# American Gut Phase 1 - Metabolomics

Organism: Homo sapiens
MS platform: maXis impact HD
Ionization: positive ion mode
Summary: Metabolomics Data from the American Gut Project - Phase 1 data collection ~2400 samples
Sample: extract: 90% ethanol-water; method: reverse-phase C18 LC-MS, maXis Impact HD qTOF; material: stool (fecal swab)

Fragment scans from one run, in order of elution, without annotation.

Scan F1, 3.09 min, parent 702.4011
148.093[3],
160.177[3],
160.888[3],
195.108[5],
253.089[3],
270.941[3],
274.853[4],
287.144[3],
347.044[5],
352.964[3],
396.896[4],
417.103[4],
493.721[4],
499.198[4],
505.058[4],
509.073[5],
553.049[4],
568.074[4],
569.012[4],
574.466[4],
639.315[3],
641.826[3],
644.772[3],
653.057[4],
656.085[4],
672.923[5],
700.041[5],
702.399[100]

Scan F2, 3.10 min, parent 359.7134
89.058[100],
117.041[14],
133.085[88],
144.077[52],
146.090[14],
161.062[14],
166.089[15],
177.110[23],
181.034[16],
188.107[42],
189.039[21],
210.115[23],
217.112[15],
218.094[23],
233.070[18],
251.080[19],
262.122[20],
263.931[15],
296.194[17],
299.103[19],
303.121[17],
309.190[15],
315.152[17],
321.115[18],
337.174[54],
337.674[18],
351.200[38],
351.703[19]

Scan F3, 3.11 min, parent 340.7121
80.053[13],
89.058[100],
102.066[21],
124.080[19],
131.069[9],
133.085[71],
134.087[6],
146.094[13],
155.098[12],
168.108[7],
177.111[36],
199.126[9],
221.139[6],
339.113[5]

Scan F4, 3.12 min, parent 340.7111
80.054[14],
89.059[85],
90.061[5],
102.066[87],
124.079[50],
125.084[5],
129.056[4],
131.069[10],
133.087[100],
134.087[6],
142.094[5],
146.094[5],
155.100[27],
157.970[7],
158.884[5],
164.103[6],
175.090[5],
177.113[32],
178.108[11],
195.124[5],
199.125[11],
211.089[5],
221.132[17],
232.945[5],
283.176[11],
306.043[5],
318.057[6],
331.204[5]

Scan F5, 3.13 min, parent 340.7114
80.055[33],
89.058[100],
119.084[8],
124.082[27],
133.084[81],
142.089[12],
146.092[36],
151.091[8],
152.998[7],
155.097[25],
172.014[8],
174.876[10],
174.959[9],
176.069[7],
177.113[31],
211.096[7],
213.960[8],
218.894[9],
221.138[7],
222.139[7],
225.014[11],
241.135[6],
256.886[6],
261.009[10],
265.159[8],
271.075[10],
321.214[7],
334.802[8]

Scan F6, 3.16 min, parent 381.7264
89.058[100],
121.099[11],
133.082[27],
144.076[40],
152.060[18],
166.086[47],
171.030[10],
174.069[10],
177.112[19],
188.076[16],
188.104[16],
207.060[13],
210.116[38],
221.142[15],
227.104[11],
232.130[24],
233.065[23],
254.142[22],
271.135[10],
277.097[14],
284.147[15],
295.182[11],
322.131[15],
337.670[10],
351.203[12],
359.689[11],
362.235[18],
373.208[58]

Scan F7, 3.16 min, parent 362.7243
80.053[14],
87.042[17],
89.058[92],
102.066[33],
111.072[8],
111.124[6],
113.051[6],
115.073[4],
117.094[5],
124.079[53],
133.085[100],
134.086[10],
149.108[4],
153.079[8],
155.101[24],
156.103[5],
169.110[5],
177.111[67],
178.115[6],
199.123[11],
200.129[5],
221.140[6],
233.073[5],
274.913[5],
353.209[5],
354.023[6],
360.213[4],
361.217[12]

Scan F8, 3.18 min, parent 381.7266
74.875[17],
89.058[100],
115.962[9],
133.086[71],
144.071[22],
146.093[15],
151.062[14],
157.021[12],
166.091[39],
173.077[10],
175.095[11],
177.111[44],
188.103[38],
198.074[13],
199.113[9],
210.119[10],
218.100[15],
233.067[27],
259.084[9],
262.995[10],
277.099[15],
293.139[12],
349.140[12],
359.174[24],
361.021[12],
373.216[39],
375.057[10],
379.153[11]

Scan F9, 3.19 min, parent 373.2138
89.058[100],
114.132[9],
127.095[12],
132.072[10],
133.085[71],
134.090[18],
144.077[22],
166.088[33],
177.110[48],
188.104[33],
195.067[9],
195.138[10],
210.117[27],
219.084[10],
261.132[10],
265.157[11],
267.050[13],
284.182[11],
294.823[9],
300.015[10],
328.995[9],
329.196[8],
330.002[9],
330.980[10],
349.008[11],
351.158[10],
360.012[10],
373.213[26]

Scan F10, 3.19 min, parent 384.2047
89.057[7],
90.061[6],
133.083[16],
144.074[8],
161.134[6],
175.062[9],
177.107[15],
188.104[6],
210.901[6],
223.141[6],
232.134[8],
233.073[12],
278.097[6],
287.155[7],
289.932[7],
312.989[8],
327.144[6],
329.104[6],
331.069[7],
331.336[6],
345.044[7],
352.032[8],
359.173[7],
373.216[10],
373.709[8],
381.703[10],
382.187[15],
384.206[100]

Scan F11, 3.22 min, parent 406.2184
89.060[9],
116.000[1],
124.988[2],
126.950[2],
133.084[10],
134.090[2],
166.089[11],
177.113[4],
210.115[3],
213.099[2],
215.086[1],
232.130[8],
239.141[1],
261.130[1],
287.150[2],
292.840[2],
299.176[2],
315.183[2],
321.111[2],
340.688[2],
349.959[1],
387.214[2],
395.228[2],
395.744[1],
403.712[7],
404.207[5],
404.254[2],
406.216[100]

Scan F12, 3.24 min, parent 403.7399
80.055[18],
89.056[57],
117.095[15],
118.096[10],
119.949[12],
122.068[12],
131.068[10],
133.086[100],
144.075[54],
145.017[21],
166.075[16],
171.045[10],
177.105[10],
188.100[39],
210.121[24],
232.129[36],
239.164[13],
254.140[11],
264.984[11],
265.169[11],
287.017[10],
304.067[11],
306.165[13],
345.082[14],
351.985[12],
367.010[13],
384.266[14],
395.228[19]
